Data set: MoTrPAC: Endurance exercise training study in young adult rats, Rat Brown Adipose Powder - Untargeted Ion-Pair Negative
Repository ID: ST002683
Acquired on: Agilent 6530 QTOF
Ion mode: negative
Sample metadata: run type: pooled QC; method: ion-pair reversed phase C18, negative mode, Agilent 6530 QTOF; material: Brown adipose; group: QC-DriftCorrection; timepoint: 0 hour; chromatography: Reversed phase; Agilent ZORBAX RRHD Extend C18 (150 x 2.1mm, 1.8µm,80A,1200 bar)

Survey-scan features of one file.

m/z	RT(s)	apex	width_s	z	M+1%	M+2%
835.051	801	3.3e3	36	-	-	-
475.009	801	3.2e3	31	-	-	-
841.049	801	2.8e3	25	-	-	-
477.013	801	2.7e3	15	-	-	-
682.033	801	2.7e3	54	-	-	-
859.053	801	2.2e3	25	-	-	-
636.038	801	2.2e3	5	-	-	-
560.033	801	1.9e3	37	-	-	-
564.028	801	1.9e3	48	-	-	-
665.034	802	5.2e3	51	-	-	-
537.017	802	4.6e3	25	-	-	-
621.033	802	4.4e3	52	-	-	-
631.030	802	4.2e3	33	-	-	-
573.018	802	3.8e3	20	-	-	-
559.019	802	3.7e3	25	-	-	-
543.020	802	3.5e3	33	-	-	-
760.051	802	2.7e3	29	-	-	-
582.025	802	2.6e3	45	-	-	-
903.064	802	2.2e3	16	-	-	-
895.058	802	2.1e3	48	-	-	-
401.005	802	2.1e3	48	-	-	-
891.052	802	2.0e3	21	-	-	-
602.031	802	2.0e3	6	-	-	-
548.026	802	1.9e3	15	-	-	-
675.033	803	5.4e3	46	-	-	-
659.035	803	5.1e3	12	-	-	-
599.023	803	5.0e3	57	-	-	-
751.041	803	4.7e3	38	-	-	-
823.048	803	3.4e3	52	-	-	-
614.030	803	3.2e3	37	-	-	-
825.053	803	3.0e3	49	1	67	-
499.013	803	2.7e3	26	-	-	-
664.038	803	2.7e3	35	-	-	-
670.040	803	2.4e3	48	-	-	-
534.021	803	2.0e3	31	-	-	-
818.055	803	1.9e3	23	-	-	-
629.032	804	5.6e3	54	-	-	-
677.034	804	5.0e3	59	-	-	-
623.023	804	4.9e3	27	-	-	-
647.036	804	4.5e3	18	-	-	-
